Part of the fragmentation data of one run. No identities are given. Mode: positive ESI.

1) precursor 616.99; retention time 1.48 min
Peak              mass/charge       RelativeIntensity
1                 76.63             491
2                 76.65             164
3                 83.61             175
4                 84.58             517
5                 85.57             653
6                 100.42            138
7                 109.41            135
8                 112.35            316
9                 130.22            342
10                131.21            398
11                132.15            213
12                139.14            315
13                155.09            154
14                176.93            508
15                180.94            147
16                184.90            721
17                230.79            999
18                355.19            897
19                409.66            226
20                485.61            318
21                540.48            387
22                617.00            178

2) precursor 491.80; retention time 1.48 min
Peak              mass/charge       RelativeIntensity
1                 70.69             110
2                 70.73             813
3                 72.73             103
4                 74.69             292
5                 84.58             275
6                 84.62             187
7                 86.62             454
8                 102.44            156
9                 110.38            81
10                127.24            73
11                128.25            74
12                129.24            101
13                130.22            92
14                136.16            91
15                147.13            78
16                202.91            999
17                203.91            82
18                216.85            446
19                216.89            256
20                243.83            99
21                260.89            117
22                287.91            92

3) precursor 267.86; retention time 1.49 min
Peak              mass/charge       RelativeIntensity
1                 83.61             47
2                 110.35            41
3                 110.39            108
4                 119.28            136
5                 136.19            999
6                 137.17            135
7                 156.08            69

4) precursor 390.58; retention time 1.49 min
Peak              mass/charge       RelativeIntensity
1                 69.74             79
2                 84.58             263
3                 84.62             66
4                 86.62             999
5                 102.44            42
6                 130.22            59
7                 132.26            937
8                 133.25            45
9                 240.83            61
10                258.84            85

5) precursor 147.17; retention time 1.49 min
Peak              mass/charge       RelativeIntensity
1                 51.84             55
2                 56.83             287
3                 57.84             41
4                 59.75             88
5                 84.58             356
6                 84.62             999
7                 85.56             47
8                 85.61             77
9                 102.44            66
10                130.22            49
11                130.25            88

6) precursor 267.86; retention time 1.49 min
Peak              mass/charge       RelativeIntensity
1                 86.62             43
2                 110.39            131
3                 119.28            113
4                 121.30            40
5                 132.26            53
6                 136.19            999
7                 137.18            49

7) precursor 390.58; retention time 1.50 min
Peak              mass/charge       RelativeIntensity
1                 69.74             98
2                 84.58             319
3                 84.62             50
4                 86.62             999
5                 87.61             47
6                 130.22            115
7                 132.26            992
8                 133.25            42
9                 148.11            48
10                240.83            52
11                258.84            71

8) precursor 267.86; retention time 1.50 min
Peak              mass/charge       RelativeIntensity
1                 94.49             49
2                 110.39            111
3                 119.28            150
4                 136.19            999
5                 137.17            57
6                 137.18            65

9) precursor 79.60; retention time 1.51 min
Peak              mass/charge       RelativeIntensity
1                 55.29             75
2                 61.75             324
3                 63.71             93
4                 64.71             999
5                 65.71             70
6                 79.61             512

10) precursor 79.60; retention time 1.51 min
Peak              mass/charge       RelativeIntensity
1                 61.75             134
2                 62.75             47
3                 64.71             999
4                 79.60             244

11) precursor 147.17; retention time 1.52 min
Peak              mass/charge       RelativeIntensity
1                 56.83             158
2                 59.75             58
3                 84.58             340
4                 84.62             999
5                 102.42            67
6                 130.25            97

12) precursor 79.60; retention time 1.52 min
Peak              mass/charge       RelativeIntensity
1                 47.85             122
2                 61.75             54
3                 62.75             83
4                 64.71             999
5                 79.60             379

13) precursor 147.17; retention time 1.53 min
Peak              mass/charge       RelativeIntensity
1                 56.83             101
2                 59.75             66
3                 67.74             75
4                 74.65             44
5                 84.58             378
6                 84.62             999
7                 85.61             83
8                 102.44            65
9                 130.22            74
10                130.25            147

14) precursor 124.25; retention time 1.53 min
Peak              mass/charge       RelativeIntensity
1                 52.83             49
2                 53.84             66
3                 72.73             45
4                 78.63             305
5                 79.60             61
6                 80.62             281
7                 81.62             45
8                 84.58             33
9                 95.49             26
10                105.41            39
11                107.40            38
12                122.25            27
13                124.25            999
14                124.32            24

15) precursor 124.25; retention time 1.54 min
Peak              mass/charge       RelativeIntensity
1                 52.83             40
2                 53.85             31
3                 72.73             27
4                 77.64             20
5                 78.63             285
6                 78.65             38
7                 79.63             49
8                 79.64             36
9                 80.62             312
10                81.62             32
11                106.38            62
12                106.40            27
13                124.14            13
14                124.25            999

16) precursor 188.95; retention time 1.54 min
Peak              mass/charge       RelativeIntensity
1                 55.85             258
2                 56.83             300
3                 68.73             120
4                 72.73             759
5                 84.58             135
6                 84.62             966
7                 86.62             228
8                 89.53             315
9                 90.53             120
10                91.53             447
11                104.42            126
12                105.42            123
13                106.42            123
14                118.32            198
15                130.22            414
16                142.21            141
17                143.07            93
18                154.08            75
19                160.06            108
20                171.01            915
21                172.01            105
22                188.95            999

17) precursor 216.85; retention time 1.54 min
Peak              mass/charge       RelativeIntensity
1                 56.83             136
2                 60.79             209
3                 70.73             189
4                 72.73             183
5                 74.69             145
6                 84.58             999
7                 84.62             660
8                 85.60             103
9                 86.62             115
10                98.44             147
11                106.40            598
12                110.39            130
13                116.34            112
14                121.79            112
15                130.22            139
16                138.16            106
17                139.16            97
18                154.06            109
19                169.99            65
20                180.94            197
21                195.42            118
22                199.90            68

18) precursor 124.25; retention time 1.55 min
Peak              mass/charge       RelativeIntensity
1                 51.85             47
2                 52.83             111
3                 53.85             142
4                 55.84             34
5                 71.16             35
6                 78.63             190
7                 79.63             218
8                 80.62             451
9                 81.62             26
10                93.52             44
11                96.48             60
12                97.48             38
13                106.38            73
14                107.38            36
15                124.25            999

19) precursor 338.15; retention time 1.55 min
Peak              mass/charge       RelativeIntensity
1                 56.83             213
2                 59.76             135
3                 61.75             138
4                 72.73             122
5                 76.65             114
6                 84.58             157
7                 98.48             112
8                 102.44            98
9                 132.26            215
10                133.25            106
11                136.19            199
12                150.93            125
13                158.97            133
14                162.00            109
15                166.00            104
16                168.01            146
17                176.96            106
18                192.81            114
19                232.81            149
20                292.93            207
21                320.04            104
22                338.15            999

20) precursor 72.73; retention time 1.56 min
Peak              mass/charge       RelativeIntensity
1                 55.84             535
2                 56.83             311
3                 57.83             999
4                 58.35             40
5                 72.73             775

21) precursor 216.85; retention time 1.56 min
Peak              mass/charge       RelativeIntensity
1                 56.83             124
2                 57.83             156
3                 60.79             145
4                 70.73             100
5                 70.73             89
6                 71.70             156
7                 74.69             213
8                 84.58             999
9                 84.62             269
10                85.60             105
11                106.40            420
12                117.25            89
13                124.29            129
14                128.25            159
15                130.22            269
16                130.25            94
17                156.06            75
18                216.87            70

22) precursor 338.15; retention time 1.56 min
Peak              mass/charge       RelativeIntensity
1                 61.75             143
2                 70.73             115
3                 76.63             68
4                 84.58             207
5                 84.62             165
6                 86.62             229
7                 88.53             255
8                 110.39            165
9                 120.31            117
10                130.22            205
11                132.26            82
12                136.19            137
13                148.11            76
14                152.09            78
15                168.01            151
16                169.99            72
17                178.94            145
18                190.89            72
19                292.93            149
20                293.94            109
21                321.04            129
22                338.15            999

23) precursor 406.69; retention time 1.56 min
Peak              mass/charge       RelativeIntensity
1                 56.83             199
2                 72.72             149
3                 84.46             52
4                 84.58             999
5                 84.62             52
6                 94.52             75
7                 102.44            706
8                 129.28            60
9                 130.22            138
10                132.25            86
11                139.08            50
12                147.16            52
13                148.11            364
14                150.10            60
15                167.02            58
16                194.90            368
17                212.86            259
18                216.89            54
19                225.84            54
20                230.85            143
21                240.82            249
22                258.84            106

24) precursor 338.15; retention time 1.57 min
Peak              mass/charge       RelativeIntensity
1                 70.73             109
2                 72.73             139
3                 76.63             241
4                 80.62             134
5                 84.58             370
6                 86.62             219
7                 104.42            95
8                 110.39            78
9                 114.34            121
10                132.26            362
11                136.19            114
12                152.08            281
13                153.05            83
14                168.01            146
15                168.99            120
16                170.49            76
17                190.89            109
18                192.89            109
19                260.89            80
20                292.94            120
21                303.94            85
22                338.15            999

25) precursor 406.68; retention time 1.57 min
Peak              mass/charge       RelativeIntensity
1                 60.79             51
2                 69.72             46
3                 84.58             999
4                 84.62             66
5                 85.56             83
6                 85.58             109
7                 87.57             52
8                 94.52             49
9                 97.46             68
10                102.44            399
11                109.36            47
12                129.24            47
13                148.11            417
14                167.02            159
15                194.90            229
16                212.87            221
17                230.85            342
18                240.82            182
19                258.84            107
20                276.87            84
21                284.89            52
22                352.20            56

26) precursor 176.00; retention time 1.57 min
Peak              mass/charge       RelativeIntensity
1                 60.79             145
2                 70.73             999
3                 71.70             90
4                 72.73             507
5                 73.07             46
6                 88.54             125
7                 91.55             98
8                 93.52             98
9                 99.46             110
10                107.34            98
11                110.39            101
12                113.37            805
13                114.34            113
14                116.31            116
15                117.24            165
16                118.34            292
17                133.22            116
18                139.08            104
19                156.96            90
20                158.07            98
21                159.07            316
22                160.04            87

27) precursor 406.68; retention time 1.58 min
Peak              mass/charge       RelativeIntensity
1                 70.73             57
2                 84.58             999
3                 102.44            592
4                 116.30            44
5                 129.24            112
6                 129.28            45
7                 130.22            145
8                 132.26            79
9                 147.17            69
10                148.11            719
11                149.11            72
12                150.10            79
13                167.03            209
14                194.90            143
15                212.87            241
16                230.85            329
17                240.82            310
18                258.84            278
19                276.87            43
20                352.20            76

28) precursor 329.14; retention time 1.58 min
Peak              mass/charge       RelativeIntensity
1                 55.84             59
2                 70.73             999
3                 72.73             348
4                 84.62             47
5                 85.61             57
6                 86.62             99
7                 93.51             57
8                 95.47             67
9                 102.44            56
10                119.31            50
11                136.19            101
12                140.12            57
13                156.98            64
14                157.13            66
15                184.95            67
16                196.95            91
17                197.94            64
18                205.86            69
19                212.86            130
20                229.86            607
21                230.85            50
22                230.87            49

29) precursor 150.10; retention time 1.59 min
Peak              mass/charge       RelativeIntensity
1                 56.83             999
2                 57.83             50
3                 61.75             967
4                 74.65             124
5                 74.69             63
6                 84.58             54
7                 87.54             210
8                 102.44            350
9                 104.42            793
10                133.18            310

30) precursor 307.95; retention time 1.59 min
Peak              mass/charge       RelativeIntensity
1                 56.83             54
2                 59.75             180
3                 76.63             999
4                 84.58             501
5                 85.58             42
6                 87.50             85
7                 116.29            65
8                 130.22            316
9                 132.26            40
10                142.12            93
11                144.09            80
12                161.99            312
13                162.99            43
14                178.94            195
15                179.94            40
16                232.81            65
17                244.80            50

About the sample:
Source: Pseudomonas aeruginosa
Mass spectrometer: timsTOF Pro
Strain: isolate MHH16050
Time: grown to OD600 about 2
Material: bacterial cell pellet
Extract: methanol
Method: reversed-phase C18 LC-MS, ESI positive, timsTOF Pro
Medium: LB medium
Study: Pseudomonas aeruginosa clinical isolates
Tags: Pseudomonas aeruginosa
Accession: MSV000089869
